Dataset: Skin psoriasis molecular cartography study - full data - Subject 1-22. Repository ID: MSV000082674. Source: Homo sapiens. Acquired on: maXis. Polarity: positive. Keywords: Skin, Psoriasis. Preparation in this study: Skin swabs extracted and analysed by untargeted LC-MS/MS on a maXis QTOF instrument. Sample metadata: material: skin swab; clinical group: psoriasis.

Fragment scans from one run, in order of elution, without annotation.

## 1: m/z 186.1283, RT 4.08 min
# WEAK
167.1355
# MEDIUM
107.0534 127.0939 128.0983 145.1047
# STRONG
163.1145 164.1207 181.1246 186.1310

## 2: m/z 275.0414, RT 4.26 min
# MEDIUM
91.0534 119.0492 159.9816 231.0842 233.1597 239.0596 247.9947 253.0059 255.0594 273.1277
# STRONG
129.0677 158.9781 160.9760 273.1705 275.0376

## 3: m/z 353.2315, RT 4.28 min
# WEAK
101.0590 159.1209 227.2407 274.2275 294.2072 297.1663 317.2086 349.3091 351.2872
# MEDIUM
159.0602 183.1066 239.1084 292.1671 332.2321 339.1802 351.2132
# STRONG
353.2285

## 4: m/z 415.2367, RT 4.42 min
# MEDIUM
141.0924 171.1098 181.0502 189.1099 191.0740 197.1515 199.0687 207.0644 213.1085 227.1256 229.1406 255.1273 322.2372 326.2075 338.1163 357.1352 363.2396 379.2874 399.2617 412.0861 413.2197
# STRONG
415.2334

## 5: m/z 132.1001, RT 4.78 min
# MEDIUM
87.1006 98.9854
# STRONG
86.0946 132.1004

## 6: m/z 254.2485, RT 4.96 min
# STRONG
83.0851 201.1632 237.1448 237.2305

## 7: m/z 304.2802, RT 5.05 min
# WEAK
254.9637 263.3041 270.1631
# MEDIUM
90.0535 157.0822 213.0850 241.2141 247.1244 256.2604 261.0877 262.0957 269.1719 286.2741
# STRONG
304.2823

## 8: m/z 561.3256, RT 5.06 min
# STRONG
171.1037 189.1117 213.1123 219.1384 227.1273 245.1382 294.9601 369.2233 369.2464 373.2237 383.2061 387.2332 388.2386 401.2191 402.2133 452.9865 525.3085 543.3106 544.3105 545.3358 559.3360 561.3315

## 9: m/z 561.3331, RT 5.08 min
# STRONG
168.0703 189.1133 195.1402 207.1015 213.1119 227.1261 236.9508 244.1523 245.1412 246.1647 275.1576 355.2110 373.2227 380.2081 387.2401 388.2329 397.2184 401.2177 525.3013 543.3069 545.3208 545.3817

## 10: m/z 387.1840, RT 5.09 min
# MEDIUM
85.0632 91.0557 121.0777 124.9886 170.0891 190.0240 203.0655 269.0708 276.9045 298.1376 326.9944 369.2897 370.2668 385.2271 387.1876
# STRONG
113.0601 114.0653 119.0493 120.0527 131.0670 249.1129 267.1218

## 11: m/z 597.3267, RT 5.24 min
# WEAK
133.0842 143.1096 189.1085 215.0522 227.1171 249.0436 264.1818 277.2288 286.2762 289.1006 289.2033 346.1559 367.0315 367.2098 423.1902 457.2531 545.3173 595.3815
# MEDIUM
409.2186 437.2004 595.3397
# STRONG
597.3217

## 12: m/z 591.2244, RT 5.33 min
# MEDIUM
138.0625 157.0664 163.0728 175.0742 183.0318 231.1248 233.0715 262.1064 313.2043 343.1775 345.2479 359.1430 363.2081
# STRONG
137.0616 161.0575 189.0901 203.1035 205.0479 229.1372 247.0570 327.1614 385.2359

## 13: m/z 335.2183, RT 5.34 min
# STRONG
155.1423 229.8707 230.0609 233.1473 263.2021 277.1148 293.1767 317.2026 331.2152 333.2090

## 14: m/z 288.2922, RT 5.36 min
# WEAK
215.8191
# MEDIUM
125.1316 231.1464 239.2533 240.2668 249.1861 253.1271 268.2656
# STRONG
226.2579 270.2768 271.2821 288.2889

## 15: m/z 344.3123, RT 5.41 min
# MEDIUM
95.0487 225.2187 226.2150 237.1582 242.2456 255.1575 259.9366 278.2800 284.9963 307.1939 307.3008 309.3357 324.9383 327.2496 338.8777
# STRONG
301.1042 303.0317 308.2944 309.2941 325.2561 326.3013 344.3163

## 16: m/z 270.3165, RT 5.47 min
# STRONG
162.1036 270.3186

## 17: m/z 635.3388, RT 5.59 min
# MEDIUM
177.1168 182.1215 213.1635 249.1543 250.1124 268.1238 291.1171 315.1813 337.2274 370.2465 380.2055 401.2467 409.2079 433.3001 448.2194 519.3092 552.3214 593.4583 633.3073 633.4002
# STRONG
249.1083 635.3403

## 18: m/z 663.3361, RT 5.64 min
# WEAK
221.1178 241.1962 250.1154 261.1392 325.2169 344.2545 349.2090 400.2639 437.2020 437.2315 609.4022
# MEDIUM
121.0998 161.0949 213.1317 245.1371 249.0713 249.1100 322.0594 391.0688 431.2584 661.3773
# STRONG
663.3326

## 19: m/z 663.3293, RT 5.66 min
# MEDIUM
177.0885 189.1228 193.1193 209.1528 229.1478 241.0616 245.1361 249.1038 315.2408 381.1795 408.3357 411.1919 419.1994 437.1621 475.2265 475.2677 542.2598 627.3870 660.9367 661.3312 661.3868
# STRONG
663.3343

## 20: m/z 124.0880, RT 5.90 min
# WEAK
123.0960
# MEDIUM
124.0346
# STRONG
124.0873

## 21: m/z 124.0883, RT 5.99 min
# MEDIUM
95.0858 107.0678 108.9635
# STRONG
124.0849

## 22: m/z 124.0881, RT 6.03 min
# MEDIUM
123.0825
# STRONG
124.0341 124.0877

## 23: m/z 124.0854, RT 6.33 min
# WEAK
124.0656
# MEDIUM
123.0928
# STRONG
124.0369 124.0866

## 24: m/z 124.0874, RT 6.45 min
# WEAK
84.0453
# STRONG
124.0867

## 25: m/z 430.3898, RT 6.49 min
# WEAK
385.2055
# MEDIUM
85.0326 99.0771 115.0741 154.9840 163.1503 197.1184 291.1829 297.2578 299.1115 324.3329 367.2797 393.3464 395.2771 397.3188 411.3686 413.4193 415.2551 428.2821 428.3773
# STRONG
311.2937 312.2955

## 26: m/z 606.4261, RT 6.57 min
# WEAK
95.0857 143.0709 167.1011 211.1437 249.2210 251.1325 275.1702 283.2596 295.1992 298.1801 323.1612 323.2305 363.1994 377.2902 437.2548 478.2509 505.1345 526.4303 603.3311
# MEDIUM
171.1130 249.1092
# STRONG
606.4290

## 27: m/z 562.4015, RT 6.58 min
# WEAK
132.0964 133.1012 177.1207 189.1080 213.1614 227.1062 305.2057 321.2304 337.1992 361.2788 413.2548 417.2569 424.3420 443.2624 469.2373 479.2562 544.3695 559.4005
# MEDIUM
125.0554 275.1626
# STRONG
562.4023

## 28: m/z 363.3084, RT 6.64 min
# MEDIUM
196.1233 233.0287 242.0773 327.2733 344.0653 361.1777
# STRONG
91.0533 97.1047 133.0837 157.0667 165.1671 177.1125 178.1132 190.1695 195.1228 252.1318 257.2470 258.2474 273.9837 345.1985 349.2047 361.3678

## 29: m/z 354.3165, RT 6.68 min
# WEAK
193.0794 295.2856
# MEDIUM
95.0120 107.0568 117.0774 136.1193 145.1073 161.1011 169.0988 223.0374 229.0825 255.2246 261.9296 283.1571 314.2845 336.2936 340.2545 350.3207
# STRONG
313.2883 331.3007 332.3037 354.3187

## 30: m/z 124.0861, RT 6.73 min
# WEAK
123.0936 123.9659
# MEDIUM
124.0366
# STRONG
124.0864

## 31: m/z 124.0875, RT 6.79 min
# WEAK
117.5649
# STRONG
124.0865

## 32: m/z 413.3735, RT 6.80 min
# STRONG
119.0900 145.1003 151.1107 165.1643 172.1220 177.1205 182.1007 191.1402 214.1752 223.1863 231.0908 237.2150 248.0622 272.2469 283.2411 298.3504 310.2134 319.1908 341.1603 377.2774 395.3693 396.3705

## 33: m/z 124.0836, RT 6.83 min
# WEAK
123.0789
# MEDIUM
123.0464 123.0979 124.0375 124.0590
# STRONG
124.0868

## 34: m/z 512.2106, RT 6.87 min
# MEDIUM
135.1180 165.0940 171.1117 189.1204 189.1699 204.1321 217.2003 232.1087 255.1177 289.1825 303.2285 346.4177 354.2604 368.2704 376.1997 393.2775 397.1852 435.3646 464.2759 509.2952 509.3759
# STRONG
512.2169

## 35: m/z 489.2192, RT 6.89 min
# MEDIUM
112.0444 119.0496 147.0788 151.0104 152.0497 216.9333 219.1725 229.0785 250.1088 251.1353 255.2051 264.0833 265.1084 275.0869 293.1055 369.1705 391.3362 453.3570 486.3835
# STRONG
105.0696 249.1135 489.2221

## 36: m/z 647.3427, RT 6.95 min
# WEAK
127.0776 131.0728 153.1254 163.1092 197.0666 197.1149 329.3180 413.2586 415.3560 419.2285 443.3858 471.3664 543.3797 567.4279 574.3336 644.0128
# MEDIUM
163.1461 451.3176 527.3911 528.3927 645.3867
# STRONG
647.3399

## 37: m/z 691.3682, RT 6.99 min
# WEAK
94.0756 99.0475 157.1228 186.1046 265.1647 277.0650 277.1024 283.2876 311.2956 328.2306 377.2023 381.3754 398.2187 449.3366 472.3582 572.4173 598.2864 656.4771 689.4435
# MEDIUM
177.1113 283.2580
# STRONG
691.3668

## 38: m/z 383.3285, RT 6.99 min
# MEDIUM
172.1196 175.1100 195.1129 217.1505 226.1645 229.1570 231.1716 235.1465 238.1653 257.1916 301.0479 310.2129 323.2867 365.1253 366.2137 381.2736
# STRONG
173.1331 197.1317 199.1379 363.2982 365.3208 383.3304

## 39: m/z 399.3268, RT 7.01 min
# MEDIUM
170.1211 324.3280 331.2091 384.3507
# STRONG
97.0635 107.0682 109.1017 119.0873 175.1149 187.1133 205.1990 241.1344 241.1717 242.1550 255.1788 291.1966 299.2390 363.3011 371.3390 381.3065 383.2954 397.3637

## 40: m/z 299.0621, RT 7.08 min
# WEAK
199.0578 201.1093 248.9852 258.2598 266.0177 269.0049 285.0381 297.0892
# MEDIUM
161.1315 162.9671 172.0890 207.0373 225.0471 256.2653 257.2457 266.9998 281.0518 282.0499 283.0307 284.0267 296.9668
# STRONG
299.0637

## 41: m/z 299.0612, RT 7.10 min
# WEAK
109.0966 187.0702 192.9817 271.2143 282.0471 284.2948 297.2319
# MEDIUM
248.9906 256.1429 256.2661 257.2527 265.0195 266.0111 266.9959 268.0004 268.9975 281.0509 283.0305 283.1561 284.0298 285.0172
# STRONG
299.0597

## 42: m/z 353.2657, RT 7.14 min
# MEDIUM
99.0614 115.0527 117.0749 147.0908 159.1221 170.1488 201.1072 203.1474 239.2003 249.1090 253.2947 265.0130 281.0562 313.1844 331.2663 351.3019
# STRONG
283.0299 313.2931 331.3024 332.3019 333.2798 353.2701

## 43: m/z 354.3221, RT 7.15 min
# MEDIUM
93.0142 117.0764 145.1047 155.1245 161.1343 192.0713 203.1411 215.1737 230.1467 253.2906 280.2620 313.2934 336.3047 349.3198 350.3094 352.3966
# STRONG
95.0181 299.0572 314.2893 331.3027 332.3079 354.3211

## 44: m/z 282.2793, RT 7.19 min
# WEAK
184.1608 219.8142 248.2376
# MEDIUM
101.0815 111.1115 124.0374 149.1411 163.1516 181.0782 198.1902 220.1705 237.2194 241.1330 263.0291 265.2569 266.1449
# STRONG
282.2753

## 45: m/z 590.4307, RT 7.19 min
# WEAK
171.0979 188.1489 193.1183 271.1106 283.2724 309.2802 413.3739 429.3856 430.3786 588.4187
# MEDIUM
412.3618
# STRONG
411.3601 590.4336

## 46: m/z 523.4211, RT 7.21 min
# MEDIUM
167.1409 178.1044 195.1275 254.0405 283.1797 285.2742 365.2962 411.2571 434.2996 480.2985 480.3990 481.3705
# STRONG
89.0573 133.0847 167.1170 177.1076 239.1510 243.1776 298.2413 327.1999 329.3000 523.4285

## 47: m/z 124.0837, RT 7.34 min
# WEAK
97.0801 115.9637
# STRONG
124.0865

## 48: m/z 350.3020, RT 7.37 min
# WEAK
177.0897 279.2236 331.3116 333.2644 347.0594 348.2911
# MEDIUM
135.1115 161.0848 205.0951 216.9160 263.0678 326.1624 347.2596
# STRONG
350.3015

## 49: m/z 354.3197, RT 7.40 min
# WEAK
99.0838 109.0988 124.0810 149.1002
# MEDIUM
95.0178 107.0521 131.0880 147.0849 313.2897 332.3045
# STRONG
331.3009 354.3177

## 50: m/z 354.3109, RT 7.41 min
# WEAK
107.0517 131.0882 133.1039 235.2017 271.2417 317.2114 333.3062
# MEDIUM
101.0460 115.0573 125.1345 201.1096 313.2916 332.3040 349.3211
# STRONG
331.3016

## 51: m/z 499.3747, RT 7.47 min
# STRONG
107.0844 160.1209 166.1148 175.1440 187.1476 189.1618 190.1664 191.1791 210.0757 217.1894 221.1815 229.2003 231.1177 245.2285 249.1777 255.1115 257.2436 341.2968 439.3510 440.3564 497.2703 499.3703

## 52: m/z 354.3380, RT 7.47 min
# WEAK
181.1913 187.1467 251.2716 314.2870
# MEDIUM
97.0451 111.1177 113.0252 113.1294 117.0746 127.1081 131.0869 135.0877 237.1105 332.3178 333.3059 349.3045
# STRONG
313.2932 331.3041

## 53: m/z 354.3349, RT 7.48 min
# MEDIUM
97.0501 111.0624 111.1139 113.0784 117.0731 119.0523 135.0776 165.0885 178.0545 211.1799 225.2062 240.1311 252.2868 253.2872 311.3104 313.3011 314.3108 337.3091 349.3156 350.3194
# STRONG
331.3026 332.3119

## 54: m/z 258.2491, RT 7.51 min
# WEAK
216.9358
# MEDIUM
83.0479 91.0475 103.0727 104.0036 111.0825 115.0757 124.1183 125.0957 139.1111 149.1303 201.1807 237.2285
# STRONG
101.0609 167.1414 258.2481

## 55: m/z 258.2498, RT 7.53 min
# MEDIUM
101.0561 111.0811 115.0823 125.0907 131.1042 135.1271 145.1170 151.1099 157.1198 159.1307 173.1618 177.1668 180.8652 181.1545 187.1673 219.2168 221.1555 238.2337 239.2460
# STRONG
103.0768 117.0935 258.2501

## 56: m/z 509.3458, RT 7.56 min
# MEDIUM
127.0732 132.0649 133.0803 181.0840 189.0905 189.1118 211.1295 215.1204 283.1741 325.1810 335.2696 350.2366 401.2479 466.3224 474.3636 506.3740 507.3705
# STRONG
133.1051 493.4001 494.4001 507.3304 509.3514

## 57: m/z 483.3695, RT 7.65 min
# WEAK
123.0757 123.1187 129.0875 169.0319 251.0993 423.3237 447.3809 467.1754
# MEDIUM
95.0870 99.0797 139.0390 171.0932 195.1361 227.1312 301.2212 314.2658 428.1113 436.3716 481.2375 481.2683 481.3634
# STRONG
483.3733

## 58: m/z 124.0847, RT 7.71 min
# WEAK
107.0592
# STRONG
124.0872

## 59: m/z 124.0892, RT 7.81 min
# WEAK
107.0632 116.9721
# STRONG
124.0863

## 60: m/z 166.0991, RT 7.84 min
# WEAK
125.0738 135.0639
# STRONG
124.0887 166.0966
